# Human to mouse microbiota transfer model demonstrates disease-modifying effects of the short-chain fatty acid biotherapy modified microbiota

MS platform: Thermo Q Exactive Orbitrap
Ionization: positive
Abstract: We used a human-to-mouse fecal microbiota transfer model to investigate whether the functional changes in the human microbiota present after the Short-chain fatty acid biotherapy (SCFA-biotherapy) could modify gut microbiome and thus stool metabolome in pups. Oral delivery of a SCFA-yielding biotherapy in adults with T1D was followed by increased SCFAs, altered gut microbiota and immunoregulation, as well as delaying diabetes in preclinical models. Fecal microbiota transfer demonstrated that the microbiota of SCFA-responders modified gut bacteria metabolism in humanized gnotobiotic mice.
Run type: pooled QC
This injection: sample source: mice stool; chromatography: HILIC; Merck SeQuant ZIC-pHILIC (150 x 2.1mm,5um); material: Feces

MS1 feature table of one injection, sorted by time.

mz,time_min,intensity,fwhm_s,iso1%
233.150,6.02,4.2e6,64,-
262.165,6.02,3.2e6,46,-
314.123,6.02,2.1e6,63,-
276.108,6.02,1.4e6,43,-
276.087,6.02,1.4e6,52,-
183.066,6.02,1.3e6,42,-
144.066,6.02,1.1e6,46,-
293.113,6.02,1.1e6,43,-
186.077,6.03,3.4e6,88,-
232.118,6.03,2.0e6,66,-
295.129,6.03,1.9e6,37,-
225.123,6.05,4.2e6,76,-
243.087,6.05,4.2e6,101,-
342.154,6.05,4.2e6,45,25
280.117,6.05,2.5e6,106,-
282.097,6.05,1.9e6,45,-
281.092,6.06,2.5e6,38,-
255.134,6.06,2.2e6,83,-
228.087,6.06,1.9e6,42,-
276.145,6.06,1.2e6,51,-
239.103,6.06,1.2e6,75,-
196.097,6.08,3.3e6,69,-
267.134,6.08,2.8e6,117,-
174.076,6.08,2.3e6,83,-
340.138,6.08,2.1e6,86,-
397.113,6.08,1.7e6,46,-
152.071,6.08,1.5e6,31,-
473.214,6.08,1.5e6,34,-
262.129,6.08,1.2e6,42,-
267.121,6.08,1.1e6,44,-
256.130,6.08,1.1e6,38,-
223.108,6.08,1.1e6,75,-
370.149,6.09,1.9e6,44,-
286.128,6.09,1.4e6,31,-
294.132,6.11,1.9e6,49,-
192.069,6.11,1.7e6,50,-
286.142,6.12,2.5e6,82,-
271.129,6.12,2.2e6,9,-
260.161,6.12,1.9e6,63,-
100.086,6.12,1.3e6,18,-
141.114,6.14,1.5e6,86,-
273.145,6.15,1.2e6,40,-
262.107,6.17,1.3e6,35,-
227.103,6.18,5.9e6,74,11
313.112,6.18,1.2e6,27,-
151.097,6.20,1.5e6,95,-
558.452,6.20,1.1e6,35,-
360.165,6.20,1.1e6,28,-
225.076,6.21,2.3e6,78,-
285.157,6.23,2.4e6,68,-
158.081,6.25,3.9e6,86,-
104.071,6.26,1.4e6,115,-
368.134,6.26,1.2e6,85,-
274.108,6.26,1.1e6,5,-
207.066,6.26,1.1e6,80,-
220.118,6.31,1.5e6,55,-
285.076,6.34,2.1e6,46,-
156.066,6.34,1.9e6,35,-
294.097,6.35,3.4e6,99,-
140.071,6.35,2.0e6,70,-
165.055,6.35,1.3e6,78,-
271.112,6.35,1.2e6,20,-
322.144,6.37,1.3e6,35,-
294.067,6.38,3.3e6,79,-
563.137,6.38,3.0e6,35,34
309.037,6.38,2.6e6,68,19
169.098,6.40,3.4e6,96,-
334.090,6.40,1.4e6,72,-
130.159,6.41,1.1e6,86,-
235.060,6.47,1.9e6,70,-
184.061,6.52,3.1e6,19,-
240.069,6.67,1.3e6,8,-
533.327,6.70,1.6e6,26,-
100.069,6.79,1.3e6,8,-
199.145,6.91,4.4e6,39,14
134.081,6.93,2.5e6,96,-
100.088,6.98,1.4e6,15,-
100.065,6.98,1.3e6,10,-
295.080,6.99,1.1e6,48,-
276.196,7.14,1.9e6,47,-
100.080,7.18,1.4e6,7,-
124.040,7.19,1.7e6,43,-
119.082,7.42,1.7e6,4,-
103.087,7.42,1.2e6,3,-
310.274,7.42,1.2e6,17,-
144.982,7.44,5.1e6,18,-
146.981,7.44,2.5e6,19,-
233.915,7.44,1.1e6,7,-
630.298,7.50,2.6e6,8,33
362.254,7.51,2.0e6,14,-
181.050,7.51,1.1e6,16,-
245.186,7.53,2.8e6,7,-
238.072,7.53,2.8e6,6,-
524.372,7.54,4.0e6,7,29
522.356,7.54,3.6e6,6,31
568.341,7.54,2.2e6,7,-
325.154,7.54,1.6e6,8,-
300.290,7.54,1.3e6,17,-
281.092,7.56,5.3e6,6,-
520.338,7.56,4.2e6,5,32
701.494,7.56,2.8e6,5,-
285.076,7.56,1.8e6,6,-
651.361,7.56,1.4e6,9,-
438.298,7.56,1.4e6,5,-
113.335,7.56,1.3e6,5,-
480.346,7.56,1.2e6,5,-
420.167,7.56,1.1e6,4,-
391.208,7.57,4.9e6,12,28
279.135,7.57,3.5e6,33,-
282.097,7.57,2.0e6,53,-
394.150,7.57,1.6e6,10,-
478.294,7.57,1.6e6,5,-
482.361,7.57,1.5e6,5,-
378.119,7.57,1.2e6,24,-
235.108,7.59,5.2e6,5,-
352.139,7.59,4.5e6,6,-
401.207,7.59,3.3e6,6,-
341.170,7.59,3.1e6,15,-
362.124,7.59,2.9e6,34,-
473.214,7.59,2.7e6,6,-
480.309,7.59,2.4e6,5,-
264.123,7.59,2.2e6,24,-
304.119,7.59,1.8e6,20,-
438.177,7.59,1.6e6,5,-
327.105,7.59,1.5e6,27,-
269.113,7.59,1.5e6,7,-
236.112,7.59,1.5e6,5,-
304.188,7.59,1.5e6,14,-
396.129,7.59,1.4e6,14,-
250.192,7.59,1.3e6,5,-
326.159,7.60,5.9e6,5,-
322.143,7.60,5.3e6,4,-
253.071,7.60,5.1e6,5,-
266.124,7.60,5.0e6,6,-
248.114,7.60,4.5e6,6,-
533.328,7.60,4.0e6,9,35
323.124,7.60,3.8e6,7,-
374.245,7.60,3.8e6,4,-
340.138,7.60,3.8e6,28,-
287.140,7.60,3.7e6,5,-
243.087,7.60,3.7e6,5,-
326.270,7.60,3.7e6,5,-
354.155,7.60,3.7e6,6,-
338.137,7.60,3.5e6,5,-
364.139,7.60,3.2e6,6,-
168.114,7.60,3.2e6,4,-
368.135,7.60,2.9e6,6,-
361.140,7.60,2.9e6,8,-
212.129,7.60,2.8e6,5,-
308.149,7.60,2.7e6,5,-
348.145,7.60,2.7e6,6,-
450.176,7.60,2.5e6,5,-
258.146,7.60,2.5e6,9,-
316.285,7.60,2.2e6,5,-
318.301,7.60,2.2e6,9,-
277.118,7.60,2.2e6,11,-
353.171,7.60,2.1e6,23,-
368.170,7.60,2.1e6,5,-
276.087,7.60,2.1e6,5,-
351.192,7.60,2.0e6,6,-
336.144,7.60,2.0e6,12,-
320.113,7.60,2.0e6,10,-
334.129,7.60,2.0e6,15,-
265.155,7.60,2.0e6,5,-
430.317,7.60,2.0e6,5,-
372.165,7.60,1.9e6,12,-
268.130,7.60,1.9e6,11,-
409.165,7.60,1.9e6,14,-
290.139,7.60,1.9e6,11,-
280.155,7.60,1.9e6,5,-
337.140,7.60,1.9e6,36,-
293.114,7.60,1.8e6,17,-
367.186,7.60,1.8e6,10,-
234.151,7.60,1.8e6,9,-
349.176,7.60,1.8e6,11,-
396.166,7.60,1.7e6,11,-
366.155,7.60,1.7e6,11,-
270.147,7.60,1.7e6,7,-
405.166,7.60,1.7e6,29,-
347.160,7.60,1.7e6,9,-
302.104,7.60,1.7e6,12,-
279.171,7.60,1.7e6,10,-
332.198,7.60,1.6e6,5,-
291.133,7.60,1.4e6,7,-
422.182,7.60,1.4e6,6,-
375.155,7.60,1.4e6,5,-
326.209,7.60,1.3e6,11,-
228.134,7.60,1.3e6,10,-
433.197,7.60,1.3e6,7,-
424.161,7.60,1.3e6,7,-
331.130,7.60,1.3e6,5,-
285.125,7.60,1.3e6,10,-
332.114,7.60,1.2e6,6,-
249.125,7.60,1.2e6,13,-
246.134,7.62,5.9e6,19,-
639.324,7.62,5.4e6,7,35
295.165,7.62,5.2e6,13,-
593.332,7.62,5.0e6,5,28
155.082,7.62,5.0e6,5,-
237.124,7.62,4.7e6,8,-
468.307,7.62,4.5e6,5,-
425.193,7.62,4.4e6,9,-
298.097,7.62,4.3e6,5,-
226.119,7.62,4.0e6,19,-
541.267,7.62,3.8e6,6,-
231.171,7.62,3.8e6,5,-
336.254,7.62,3.6e6,5,-
323.160,7.62,3.6e6,15,-
263.139,7.62,3.6e6,12,-
300.144,7.62,3.6e6,32,-
542.272,7.62,3.6e6,5,-
206.118,7.62,3.5e6,5,-
325.176,7.62,3.5e6,14,-
224.129,7.62,3.5e6,7,-
273.181,7.62,3.4e6,8,-
280.118,7.62,3.3e6,9,-
254.139,7.62,3.3e6,9,-
329.114,7.62,3.2e6,8,-
184.109,7.62,3.1e6,7,-
196.134,7.62,3.0e6,4,-
220.098,7.62,3.0e6,14,-
306.133,7.62,3.0e6,5,-
296.148,7.62,3.0e6,11,-
370.149,7.62,3.0e6,70,-
337.176,7.62,3.0e6,9,-
301.119,7.62,2.9e6,5,-
211.108,7.62,2.9e6,23,-
308.112,7.62,2.8e6,24,-
335.161,7.62,2.7e6,21,-
200.140,7.62,2.7e6,5,-
321.218,7.62,2.7e6,12,-
595.349,7.62,2.7e6,5,-
344.183,7.62,2.7e6,5,-
355.186,7.62,2.6e6,11,-
208.134,7.62,2.6e6,5,-
452.321,7.62,2.5e6,52,-
154.087,7.62,2.5e6,10,-
250.144,7.62,2.4e6,8,-
477.145,7.62,2.3e6,5,-
460.291,7.62,2.3e6,5,-
350.208,7.62,2.2e6,7,-
217.155,7.62,2.2e6,14,-
243.098,7.62,2.2e6,8,-
350.123,7.62,2.2e6,16,-
288.123,7.62,2.2e6,5,-
333.144,7.62,2.2e6,6,-
365.171,7.62,2.1e6,8,-
307.166,7.62,2.0e6,5,-
408.166,7.62,2.0e6,9,-
234.113,7.62,2.0e6,7,-
246.113,7.62,2.0e6,7,-
330.154,7.62,2.0e6,29,-
300.193,7.62,1.9e6,9,-
198.113,7.62,1.9e6,10,-
293.150,7.62,1.9e6,7,-
288.193,7.62,1.9e6,7,-
338.160,7.62,1.8e6,6,-
180.103,7.62,1.8e6,8,-
336.229,7.62,1.8e6,6,-
330.264,7.62,1.8e6,9,-
389.170,7.62,1.8e6,9,-
153.066,7.62,1.7e6,11,-
435.178,7.62,1.7e6,28,-
479.214,7.62,1.7e6,12,-
369.167,7.62,1.7e6,19,-
242.139,7.62,1.6e6,10,-
384.165,7.62,1.6e6,13,-
466.292,7.62,1.6e6,5,-
310.165,7.62,1.6e6,6,-
272.149,7.62,1.5e6,14,-
336.193,7.62,1.5e6,12,-
444.213,7.62,1.5e6,6,-
332.151,7.62,1.4e6,11,-
330.203,7.62,1.3e6,7,-
435.224,7.62,1.3e6,6,-
254.114,7.62,1.3e6,8,-
329.134,7.62,1.2e6,13,-
443.162,7.63,4.9e6,5,-
334.238,7.63,2.8e6,6,-
262.107,7.63,2.8e6,9,-
338.123,7.63,2.6e6,43,-
359.229,7.63,2.1e6,6,-
278.139,7.63,2.1e6,9,-
468.186,7.63,2.0e6,5,-
188.129,7.63,2.0e6,9,-
266.139,7.63,1.9e6,8,-
379.150,7.63,1.9e6,14,-
305.150,7.63,1.8e6,8,-
273.123,7.63,1.8e6,13,-
316.119,7.63,1.6e6,8,-
274.177,7.63,1.5e6,8,-
378.155,7.63,1.4e6,10,-
258.079,7.63,1.4e6,11,-
378.198,7.63,1.4e6,9,-
448.280,7.63,1.3e6,5,-
238.156,7.63,1.3e6,6,-
210.113,7.65,4.8e6,10,-
283.165,7.65,4.5e6,8,-
327.154,7.65,3.8e6,14,-
549.292,7.65,3.4e6,5,-
174.113,7.65,3.0e6,12,-
313.119,7.65,2.7e6,11,-
317.113,7.65,2.4e6,15,-
343.130,7.65,2.0e6,9,-
429.145,7.65,1.8e6,5,-
381.166,7.65,1.6e6,47,-
352.188,7.65,1.3e6,14,-
312.159,7.65,1.2e6,23,-
252.123,7.66,4.5e6,14,-
284.126,7.66,3.3e6,19,-
292.118,7.66,2.7e6,20,-
556.298,7.66,2.4e6,13,-
190.050,7.66,2.0e6,9,-
363.155,7.66,2.0e6,24,-
216.103,7.66,1.7e6,7,-
395.181,7.66,1.7e6,13,-
271.106,7.66,1.4e6,4,-
258.124,7.66,1.3e6,5,-
247.108,7.66,1.3e6,4,-
360.191,7.66,1.1e6,34,-
248.092,7.68,5.6e6,10,-
258.134,7.68,5.3e6,12,-
193.123,7.68,5.1e6,7,-
377.193,7.68,4.1e6,12,-
222.077,7.68,3.7e6,7,-
367.150,7.68,3.1e6,15,-
235.170,7.68,3.0e6,6,-
186.113,7.68,2.9e6,17,-
332.183,7.68,2.8e6,11,-
118.086,7.68,2.8e6,12,-
301.104,7.68,2.4e6,5,-
283.129,7.68,2.3e6,33,-
218.139,7.68,2.0e6,15,-
271.191,7.68,1.8e6,5,-
228.070,7.68,1.8e6,7,-
248.103,7.68,1.8e6,12,-
452.241,7.68,1.4e6,5,-
302.160,7.68,1.3e6,27,-
269.066,7.69,4.3e6,5,-
253.180,7.69,4.2e6,7,-
216.124,7.69,4.0e6,24,-
415.129,7.69,2.8e6,10,-
230.139,7.69,2.8e6,20,-
156.066,7.69,2.6e6,8,-
278.102,7.69,2.0e6,44,-
223.170,7.69,1.7e6,5,-
197.101,7.69,1.1e6,34,-
394.198,7.69,1.1e6,5,-
142.098,7.71,4.2e6,9,-
266.102,7.71,4.1e6,42,-
658.198,7.71,4.1e6,14,32
263.103,7.71,2.9e6,6,-
345.111,7.71,2.1e6,15,-
295.079,7.71,2.1e6,10,-
200.129,7.71,1.9e6,15,-
264.109,7.71,1.8e6,13,-
260.259,7.71,1.7e6,11,-
319.202,7.71,1.6e6,7,-
195.114,7.71,1.5e6,8,-
220.108,7.71,1.4e6,37,-
296.113,7.72,5.7e6,61,-
98.060,7.72,4.1e6,12,-
152.071,7.72,3.6e6,13,-
364.224,7.72,2.2e6,12,-
373.274,7.72,1.8e6,13,-
423.178,7.72,1.2e6,35,-
329.171,7.72,1.2e6,6,-
99.044,7.72,1.1e6,12,-
101.060,7.72,1.1e6,6,-
408.311,7.74,4.7e6,10,26
248.150,7.74,2.9e6,23,-
331.150,7.74,1.7e6,24,-
287.055,7.74,1.6e6,13,-
369.177,7.74,1.4e6,22,-
383.218,7.74,1.1e6,15,-
240.098,7.74,1.1e6,24,-
255.134,7.75,3.8e6,62,-
365.144,7.75,2.0e6,22,-
147.077,7.75,1.5e6,15,-
195.066,7.75,1.3e6,20,-
262.094,7.75,1.2e6,15,-
108.045,7.75,1.2e6,8,-
231.134,7.77,2.8e6,18,-
321.145,7.77,2.1e6,67,-
276.123,7.77,1.9e6,33,-
385.213,7.77,1.8e6,12,-
255.107,7.77,1.7e6,18,-
339.107,7.77,1.6e6,12,-
224.113,7.77,1.5e6,10,-
306.098,7.77,1.4e6,31,-
149.071,7.77,1.3e6,10,-
201.076,7.77,1.2e6,16,-
130.159,7.77,1.1e6,7,-
230.121,7.77,1.1e6,6,-
276.108,7.78,3.2e6,25,-
146.027,7.78,1.6e6,9,-
214.119,7.78,1.5e6,24,-
437.193,7.78,1.4e6,27,-
282.146,7.78,1.2e6,15,-
290.103,7.81,3.5e6,15,-
